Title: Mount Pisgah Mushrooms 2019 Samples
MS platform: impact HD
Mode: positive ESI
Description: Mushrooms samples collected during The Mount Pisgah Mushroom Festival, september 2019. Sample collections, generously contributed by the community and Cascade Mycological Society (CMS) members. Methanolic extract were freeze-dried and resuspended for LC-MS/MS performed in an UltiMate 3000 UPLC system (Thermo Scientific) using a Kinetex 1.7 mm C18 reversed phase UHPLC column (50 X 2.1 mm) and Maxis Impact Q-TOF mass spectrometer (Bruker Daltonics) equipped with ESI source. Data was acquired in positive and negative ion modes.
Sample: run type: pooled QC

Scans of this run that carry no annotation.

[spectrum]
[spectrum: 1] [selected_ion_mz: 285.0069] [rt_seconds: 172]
285.0043 / 0.013
268.9700 / 0.030
223.1386 / 0.014
184.0569 / 0.022
178.1128 / 0.025
157.9854 / 0.020
156.9926 / 0.030
155.9885 / 0.879
138.0413 / 0.016
131.9873 / 0.039
129.9903 / 0.138
129.1125 / 0.021
120.0265 / 0.020
112.0839 / 0.021
110.0406 / 0.044
109.0185 / 0.031
108.0160 / 1.000
98.0674 / 0.018
93.0233 / 0.028
92.0196 / 0.748
80.0175 / 0.018
70.0318 / 0.015
65.0056 / 0.062

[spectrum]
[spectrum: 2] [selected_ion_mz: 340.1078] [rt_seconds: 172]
340.1042 / 0.243
283.0616 / 0.119
282.0622 / 1.000
254.0264 / 0.124
211.0377 / 0.071
210.0361 / 0.264
186.0348 / 0.038
185.0653 / 0.039
182.0391 / 0.223

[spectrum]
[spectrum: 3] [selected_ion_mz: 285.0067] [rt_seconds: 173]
243.2393 / 0.035
184.0548 / 0.040
156.9896 / 0.051
155.9884 / 0.921
129.9889 / 0.148
110.0354 / 0.099
109.0752 / 0.036
108.0160 / 1.000
105.0417 / 0.078
92.0195 / 0.687

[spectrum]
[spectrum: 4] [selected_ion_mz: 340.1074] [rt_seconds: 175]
340.1098 / 0.160
312.0760 / 0.061
284.0667 / 0.046
283.0659 / 0.134
282.0624 / 1.000
254.0300 / 0.187
210.0333 / 0.258
186.0376 / 0.047
182.0384 / 0.182
124.0173 / 0.034
112.0846 / 0.043
110.0436 / 0.037

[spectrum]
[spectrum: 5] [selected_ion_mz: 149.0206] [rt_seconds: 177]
133.9872 / 0.125
132.9881 / 1.000
132.9363 / 0.141
124.9877 / 0.124
114.9751 / 0.391
105.9765 / 0.148
103.0247 / 0.238
92.9559 / 0.157
91.0263 / 0.159
88.9625 / 0.152
74.9929 / 0.560
73.0152 / 0.341

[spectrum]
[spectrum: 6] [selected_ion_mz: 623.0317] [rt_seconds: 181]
623.0321 / 0.998
558.0151 / 0.300
541.0042 / 0.097
540.0035 / 1.000
477.9854 / 0.416
475.9890 / 0.200
457.9815 / 0.060
455.9810 / 0.163
415.9627 / 0.108
413.9708 / 0.150
393.9634 / 0.224
351.9491 / 0.080
331.9424 / 0.100
289.9310 / 0.074
269.9225 / 0.057
125.9645 / 0.045

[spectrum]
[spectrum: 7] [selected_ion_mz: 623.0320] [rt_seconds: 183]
623.0308 / 1.000
558.0148 / 0.282
541.0055 / 0.089
540.0032 / 0.920
477.9844 / 0.381
475.9892 / 0.192
455.9829 / 0.197
415.9659 / 0.128
413.9709 / 0.115
393.9618 / 0.244
353.9469 / 0.051
351.9492 / 0.085
333.9395 / 0.043
331.9423 / 0.093
289.9285 / 0.064
125.9657 / 0.044

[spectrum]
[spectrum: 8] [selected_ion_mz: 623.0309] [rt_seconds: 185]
623.0322 / 1.000
558.0153 / 0.292
541.0050 / 0.113
540.0033 / 0.969
477.9847 / 0.352
475.9899 / 0.206
457.9754 / 0.060
455.9802 / 0.176
415.9651 / 0.120
413.9675 / 0.128
393.9629 / 0.206
353.9446 / 0.069
351.9476 / 0.078
333.9373 / 0.043
331.9411 / 0.123
291.9235 / 0.046
289.9308 / 0.049
287.9327 / 0.042
125.9643 / 0.049

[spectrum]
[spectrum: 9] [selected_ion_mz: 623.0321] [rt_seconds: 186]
623.0308 / 0.986
558.0134 / 0.347
541.0057 / 0.130
540.0036 / 1.000
477.9857 / 0.339
475.9889 / 0.252
457.9795 / 0.068
455.9810 / 0.226
415.9651 / 0.106
413.9708 / 0.108
395.9571 / 0.044
393.9626 / 0.196
353.9446 / 0.048
351.9489 / 0.068
331.9427 / 0.108
289.9294 / 0.062
269.9235 / 0.047

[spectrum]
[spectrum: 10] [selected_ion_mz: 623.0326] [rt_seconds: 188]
623.0323 / 1.000
558.0162 / 0.337
541.0065 / 0.089
540.0037 / 0.980
477.9835 / 0.376
475.9910 / 0.217
457.9777 / 0.059
455.9828 / 0.171
415.9650 / 0.138
413.9691 / 0.118
393.9631 / 0.196
373.9569 / 0.056
353.9446 / 0.048
351.9502 / 0.083
331.9429 / 0.081
289.9293 / 0.060
269.9227 / 0.048
125.9657 / 0.049

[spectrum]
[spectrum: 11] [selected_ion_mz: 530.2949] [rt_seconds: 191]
530.2915 / 0.028
376.2153 / 0.042
375.3014 / 0.031
371.1951 / 0.022
302.1380 / 0.033
284.1251 / 0.048
274.1449 / 0.026
256.1291 / 0.023
245.1127 / 0.047
231.1456 / 0.030
230.1403 / 0.099
229.1371 / 1.000
226.1022 / 0.020
217.1206 / 0.024
209.0729 / 0.020
183.1273 / 0.050
175.0103 / 0.024
160.9948 / 0.020
156.0609 / 0.064
155.0582 / 0.471
143.0946 / 0.022
129.0760 / 0.028
128.0655 / 0.043
127.0612 / 0.291
120.0541 / 0.066
84.0514 / 0.027
70.0322 / 0.141

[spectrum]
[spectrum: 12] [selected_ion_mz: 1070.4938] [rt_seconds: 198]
1070.4951 / 0.253
1067.4861 / 0.098
1067.2444 / 0.100
1067.0181 / 0.074
1052.2426 / 0.062
1051.9573 / 0.073
1051.5016 / 0.063
1051.2281 / 0.062
1045.2386 / 0.081
1044.7457 / 0.083
1042.4911 / 0.065
1026.7421 / 0.078
1026.1915 / 0.062
1023.9672 / 0.078
1019.9797 / 0.083
1017.3299 / 0.070
998.9391 / 0.074
504.1685 / 0.065
278.1534 / 0.068
255.1539 / 0.179
249.1430 / 0.079
246.1225 / 0.086
230.1085 / 0.067
229.1009 / 0.370
227.1597 / 0.068
227.1198 / 0.269
203.1074 / 0.066
202.1081 / 0.135
201.1047 / 1.000
176.0888 / 0.065
175.0863 / 0.425
171.0889 / 0.081
136.0545 / 0.092
134.9784 / 0.077
86.0655 / 0.329
72.0498 / 0.078

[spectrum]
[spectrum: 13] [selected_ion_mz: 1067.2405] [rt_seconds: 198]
1051.7249 / 0.061
1051.2354 / 0.107
1044.7427 / 0.083
1026.9592 / 0.056
1019.7424 / 0.054
984.7784 / 0.069
962.0054 / 0.065
504.1635 / 0.059
255.1585 / 0.090
229.1019 / 0.252
202.1083 / 0.090
201.1043 / 1.000
187.0692 / 0.053
175.0846 / 0.386
172.0963 / 0.061
143.0948 / 0.084
136.0500 / 0.101
134.9778 / 0.067
86.0672 / 0.284

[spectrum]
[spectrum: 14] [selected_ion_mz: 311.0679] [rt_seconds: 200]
311.0680 / 0.263
246.0904 / 0.018
245.0867 / 0.165
230.0620 / 0.046
218.0044 / 0.112
173.0367 / 0.072
157.9848 / 0.017
157.0559 / 0.058
156.9911 / 0.023
156.0533 / 1.000
155.9882 / 0.433
155.0455 / 0.072
154.0375 / 0.099
141.0291 / 0.032
127.0241 / 0.032
126.0396 / 0.016
125.0322 / 0.019
110.0318 / 0.014
109.0195 / 0.020
108.0162 / 0.303
93.0247 / 0.013
92.0194 / 0.162

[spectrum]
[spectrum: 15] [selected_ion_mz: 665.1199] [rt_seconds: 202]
623.0233 / 0.037
622.0273 / 0.323
621.9724 / 0.040
552.0229 / 0.037
541.2756 / 0.037
540.0054 / 0.037
386.0556 / 0.052
385.0441 / 0.075
357.0421 / 0.035
356.0368 / 0.208
355.0347 / 1.000
333.0531 / 0.306
266.1513 / 0.038
140.0423 / 0.039

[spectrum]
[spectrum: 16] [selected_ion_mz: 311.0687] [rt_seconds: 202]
311.0680 / 0.160
245.0867 / 0.111
230.0627 / 0.043
218.0044 / 0.077
174.0393 / 0.011
173.0372 / 0.087
157.9851 / 0.013
157.0558 / 0.054
156.9913 / 0.023
156.0537 / 1.000
155.9881 / 0.329
155.0454 / 0.063
154.0375 / 0.106
141.0285 / 0.042
127.0241 / 0.046
126.0401 / 0.016
125.0324 / 0.030
124.0238 / 0.016
120.0281 / 0.010
110.0312 / 0.016
109.0203 / 0.023
108.0161 / 0.448
93.0246 / 0.017
92.0194 / 0.249
80.0180 / 0.013
65.0061 / 0.017

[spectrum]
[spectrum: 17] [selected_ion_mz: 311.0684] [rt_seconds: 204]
311.0659 / 0.167
245.0861 / 0.171
238.0724 / 0.029
232.0744 / 0.012
230.0606 / 0.043
229.0617 / 0.015
218.0043 / 0.108
173.0371 / 0.078
172.0536 / 0.017
157.9822 / 0.036
157.0571 / 0.041
156.9939 / 0.023
156.0532 / 1.000
155.9882 / 0.357
155.0463 / 0.057
154.0376 / 0.111
142.0307 / 0.013
141.0275 / 0.039
133.0508 / 0.013
127.0217 / 0.030
126.0406 / 0.021
125.0333 / 0.047
110.0332 / 0.031
109.0179 / 0.030
108.0161 / 0.316
93.0234 / 0.023
92.0189 / 0.213
80.0183 / 0.019
65.0061 / 0.030

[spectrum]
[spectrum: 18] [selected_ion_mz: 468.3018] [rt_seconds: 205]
468.2997 / 1.000
466.2812 / 0.039
426.3157 / 0.025
425.3126 / 0.025
424.2851 / 0.048
423.2911 / 0.068
422.2941 / 0.228
341.2086 / 0.030
337.1904 / 0.058
228.9064 / 0.034
156.0534 / 0.271
151.0352 / 0.026
147.0989 / 0.027
140.0439 / 0.038
119.0577 / 0.028
111.0497 / 0.033
110.0434 / 0.386

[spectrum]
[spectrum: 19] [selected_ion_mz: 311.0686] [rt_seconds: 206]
311.0691 / 0.251
282.0600 / 0.066
245.0830 / 0.146
241.0235 / 0.034
238.0678 / 0.084
230.0625 / 0.091
218.0045 / 0.088
173.0390 / 0.179
157.9924 / 0.047
157.0563 / 0.124
156.0532 / 1.000
155.9883 / 0.472
155.0469 / 0.105
154.0368 / 0.238
149.0003 / 0.034
147.0924 / 0.037
145.0753 / 0.035
141.0292 / 0.075
129.1138 / 0.035
126.0411 / 0.042
110.0420 / 0.048
108.0159 / 0.559
98.9573 / 0.036
92.0191 / 0.405
81.9965 / 0.041

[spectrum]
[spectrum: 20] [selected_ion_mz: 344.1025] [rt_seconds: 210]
317.0691 / 0.035
316.0694 / 0.303
300.0632 / 0.036
299.0607 / 0.039
298.0567 / 0.417
288.0784 / 0.058
271.0638 / 0.167
270.0618 / 1.000
263.1131 / 0.030
252.0548 / 0.044
243.0737 / 0.035
242.0646 / 0.046
241.0539 / 0.034
214.0679 / 0.066
187.0851 / 0.027
186.0701 / 0.053
186.0358 / 0.031
185.0639 / 0.109
171.0441 / 0.033
123.0893 / 0.028

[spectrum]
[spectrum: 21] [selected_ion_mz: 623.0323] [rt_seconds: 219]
623.0316 / 1.000
558.0145 / 0.275
541.0070 / 0.111
540.0032 / 0.915
477.9843 / 0.351
475.9898 / 0.225
457.9780 / 0.042
455.9807 / 0.162
415.9663 / 0.144
413.9699 / 0.130
393.9645 / 0.160
373.9559 / 0.043
353.9456 / 0.044
351.9498 / 0.068
331.9415 / 0.100
289.9277 / 0.053
269.9232 / 0.043
125.9671 / 0.042

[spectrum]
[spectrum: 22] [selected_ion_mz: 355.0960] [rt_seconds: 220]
307.0684 / 0.030
306.0555 / 0.109
305.0568 / 1.000
260.1063 / 0.123
259.1032 / 0.771
258.0911 / 0.077
257.0877 / 0.266
248.0420 / 0.058
248.0162 / 0.070
245.0836 / 0.039
244.0775 / 0.388
243.0708 / 0.456
242.0744 / 0.076
229.0571 / 0.157
227.0769 / 0.059
225.0533 / 0.060
211.0454 / 0.073
200.0625 / 0.184
187.0519 / 0.138
186.0463 / 0.079
185.0364 / 0.044
174.0806 / 0.063
172.0642 / 0.036
171.0360 / 0.043
168.0538 / 0.123
167.0047 / 0.074
161.0437 / 0.039
160.0642 / 0.038
159.0577 / 0.060
157.0530 / 0.034
155.9900 / 0.117
145.0483 / 0.034
143.0360 / 0.052
123.9998 / 0.039
108.0155 / 0.094
106.0386 / 0.070

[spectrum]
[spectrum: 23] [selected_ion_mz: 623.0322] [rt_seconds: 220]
623.0319 / 1.000
558.0145 / 0.272
541.0061 / 0.087
540.0033 / 0.899
478.9804 / 0.052
477.9841 / 0.323
475.9894 / 0.238
457.9790 / 0.055
455.9809 / 0.154
415.9652 / 0.136
413.9692 / 0.104
393.9625 / 0.188
373.9585 / 0.054
351.9497 / 0.056
331.9422 / 0.097
290.9135 / 0.040
289.9275 / 0.041

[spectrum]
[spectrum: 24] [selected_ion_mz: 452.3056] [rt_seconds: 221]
452.3044 / 1.000
437.2332 / 0.043
407.3005 / 0.210
406.3000 / 0.363
218.1687 / 0.042
157.0588 / 0.038
156.0544 / 0.311
111.0471 / 0.057
110.0430 / 0.205
91.0237 / 0.040
88.0856 / 0.040

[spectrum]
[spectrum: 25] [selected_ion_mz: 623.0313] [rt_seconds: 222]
623.0311 / 1.000
558.0139 / 0.301
541.0042 / 0.087
540.0034 / 0.846
477.9837 / 0.279
475.9896 / 0.180
457.9742 / 0.040
455.9827 / 0.138
415.9648 / 0.123
413.9692 / 0.115
393.9600 / 0.159
351.9514 / 0.057
331.9426 / 0.089
291.9253 / 0.047
290.9137 / 0.042
289.9280 / 0.052

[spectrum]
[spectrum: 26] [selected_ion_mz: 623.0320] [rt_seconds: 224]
623.0311 / 1.000
558.0134 / 0.266
541.0062 / 0.102
540.0038 / 0.963
477.9839 / 0.343
475.9879 / 0.173
457.9791 / 0.055
455.9815 / 0.206
415.9654 / 0.108
413.9693 / 0.143
395.9584 / 0.042
393.9623 / 0.208
373.9557 / 0.041
351.9495 / 0.079
331.9444 / 0.099
295.2140 / 0.050
289.9317 / 0.051
269.9206 / 0.041

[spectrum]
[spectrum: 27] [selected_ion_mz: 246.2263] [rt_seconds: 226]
246.2247 / 1.000
229.2157 / 0.050
228.2141 / 0.213
202.1965 / 0.068
180.1528 / 0.148
163.1256 / 0.066
131.0536 / 0.052
109.0728 / 0.059
107.0551 / 0.103
106.0583 / 0.161
102.0609 / 0.085
97.0361 / 0.053
88.0451 / 0.225
81.0376 / 0.085

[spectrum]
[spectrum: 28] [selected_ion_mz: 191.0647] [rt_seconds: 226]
191.0650 / 1.000
189.0494 / 0.451
188.0402 / 0.011
187.0334 / 0.005
178.0561 / 0.056
176.0415 / 0.010
166.0510 / 0.028
165.0473 / 0.256
163.0316 / 0.013
152.0387 / 0.023
141.0450 / 0.009
128.0373 / 0.006
115.0265 / 0.029
91.0229 / 0.008

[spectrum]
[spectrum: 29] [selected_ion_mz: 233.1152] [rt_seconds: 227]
233.1153 / 0.716
231.0982 / 0.059
219.0941 / 0.108
218.0906 / 1.000
217.0829 / 0.420
216.0742 / 0.074
215.0661 / 0.079
206.0858 / 0.061
205.0815 / 0.598
204.0735 / 0.629
203.0660 / 0.870
202.0579 / 0.155
193.0794 / 0.046
192.0720 / 0.226
191.0653 / 0.763
190.0574 / 0.167
189.0490 / 0.054
179.0628 / 0.111
178.0562 / 0.314
165.0475 / 0.068
156.0660 / 0.023
155.0616 / 0.256
155.0382 / 0.030
154.0537 / 0.043
153.0457 / 0.059
142.0517 / 0.035
141.0456 / 0.096
129.0438 / 0.157
128.0359 / 0.046
117.0431 / 0.297
115.0267 / 0.146
106.0453 / 0.023
105.0418 / 0.299
103.0256 / 0.074
92.0270 / 0.022
91.0241 / 0.438

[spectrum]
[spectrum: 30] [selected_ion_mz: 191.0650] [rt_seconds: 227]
191.0649 / 1.000
189.0497 / 0.474
188.0409 / 0.023
178.0558 / 0.036
176.0431 / 0.019
174.2121 / 0.006
166.0493 / 0.034
165.0475 / 0.320
164.0383 / 0.006
152.0383 / 0.036
144.0785 / 0.006
141.0455 / 0.008
116.0278 / 0.006
115.0274 / 0.020
105.0409 / 0.015

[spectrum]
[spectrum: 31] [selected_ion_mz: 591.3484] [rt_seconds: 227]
280.1833 / 0.033
279.1795 / 0.253
278.1763 / 1.000
234.1185 / 0.031
233.1155 / 0.173
191.0655 / 0.015
117.0430 / 0.044
105.0409 / 0.033
91.0245 / 0.017

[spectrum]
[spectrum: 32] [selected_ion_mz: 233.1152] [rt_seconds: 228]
233.1147 / 0.664
231.0988 / 0.038
219.0943 / 0.119
218.0904 / 1.000
217.0819 / 0.326
216.0720 / 0.111
215.0662 / 0.077
206.0849 / 0.027
205.0810 / 0.427
204.0730 / 0.582
203.0664 / 0.881
202.0579 / 0.093
193.0779 / 0.036
192.0709 / 0.234
191.0657 / 0.550
190.0566 / 0.119
189.0473 / 0.077
180.0653 / 0.034
179.0648 / 0.158
178.0561 / 0.292
156.0663 / 0.029
155.0613 / 0.174
155.0365 / 0.027
154.0542 / 0.045
153.0447 / 0.067
141.0433 / 0.071
129.0439 / 0.191
128.0354 / 0.053
117.0432 / 0.292
115.0269 / 0.081
106.0452 / 0.027
105.0412 / 0.212
104.8654 / 0.022
103.0249 / 0.076
92.0268 / 0.043
91.0241 / 0.384

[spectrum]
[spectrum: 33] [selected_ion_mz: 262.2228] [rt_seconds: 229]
262.2216 / 0.250
244.2164 / 0.045
215.2015 / 0.070
214.1978 / 1.000
186.0840 / 0.051
127.0062 / 0.235
118.0586 / 0.126
98.9579 / 0.044
91.0252 / 0.042
88.0448 / 0.178
81.0397 / 0.034

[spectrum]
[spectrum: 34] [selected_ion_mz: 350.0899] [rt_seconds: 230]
350.0889 / 1.000
334.0977 / 0.079
332.2470 / 0.050
277.2139 / 0.053
125.0742 / 0.043
97.0721 / 0.055
91.0229 / 0.044

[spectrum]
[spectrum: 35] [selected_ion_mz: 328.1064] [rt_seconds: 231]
301.0776 / 0.069
300.0739 / 0.328
284.0767 / 0.149
283.0646 / 0.088
282.0616 / 1.000
281.9651 / 0.024
254.0661 / 0.025
240.0505 / 0.022
226.0699 / 0.060
198.0734 / 0.059
151.1011 / 0.025
110.0426 / 0.029

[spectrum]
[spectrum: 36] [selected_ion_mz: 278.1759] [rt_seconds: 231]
278.1757 / 0.452
234.1184 / 0.129
233.1154 / 0.844
231.0999 / 0.062
219.0949 / 0.119
218.0905 / 0.680
217.0833 / 0.110
216.0776 / 0.025
207.0950 / 0.053
206.0838 / 0.082
205.0816 / 0.538
204.0735 / 0.322
203.0659 / 0.251
202.0603 / 0.027
194.0843 / 0.024
193.0800 / 0.173
192.0707 / 0.231
191.0651 / 1.000
190.0570 / 0.062
180.0680 / 0.054
179.0640 / 0.332
178.0562 / 0.309
156.0642 / 0.060
155.0622 / 0.481
153.0440 / 0.027
141.0457 / 0.101
129.0446 / 0.209
118.0461 / 0.068
117.0426 / 0.709
115.0274 / 0.140
106.0446 / 0.026
105.0414 / 0.605
103.0259 / 0.052
92.0276 / 0.028
91.0240 / 0.490
84.0500 / 0.079

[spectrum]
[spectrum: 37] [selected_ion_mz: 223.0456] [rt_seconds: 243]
214.9693 / 0.030
212.9860 / 0.015
210.9894 / 0.064
210.9596 / 0.016
209.9932 / 0.116
208.9927 / 1.000
208.0136 / 0.134
207.0121 / 0.887
196.9567 / 0.028
194.9790 / 0.034
192.9778 / 0.050
191.9816 / 0.106
190.9805 / 0.599
189.0018 / 0.080
180.9594 / 0.017
176.9661 / 0.020
169.0116 / 0.058
166.1044 / 0.015
164.9641 / 0.026
162.9497 / 0.019
150.9987 / 0.066
138.0298 / 0.014
132.9893 / 0.066
118.9697 / 0.029
116.9040 / 0.017
113.9407 / 0.014
73.0156 / 0.061

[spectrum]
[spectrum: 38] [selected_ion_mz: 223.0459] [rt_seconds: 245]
208.9932 / 1.000
207.0108 / 0.697
190.9795 / 0.817
150.9994 / 0.178
105.0400 / 0.165

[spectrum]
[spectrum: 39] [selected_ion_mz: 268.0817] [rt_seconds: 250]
268.0817 / 1.000
240.0862 / 0.024
214.0969 / 0.007
213.0918 / 0.059
212.0881 / 0.490
196.0911 / 0.026
185.0948 / 0.065
184.0912 / 0.561
168.0586 / 0.009
156.0576 / 0.016

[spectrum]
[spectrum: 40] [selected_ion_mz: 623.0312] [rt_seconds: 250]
623.0317 / 0.019
540.0031 / 0.016
324.0993 / 0.020
323.0966 / 0.173
322.0933 / 1.000
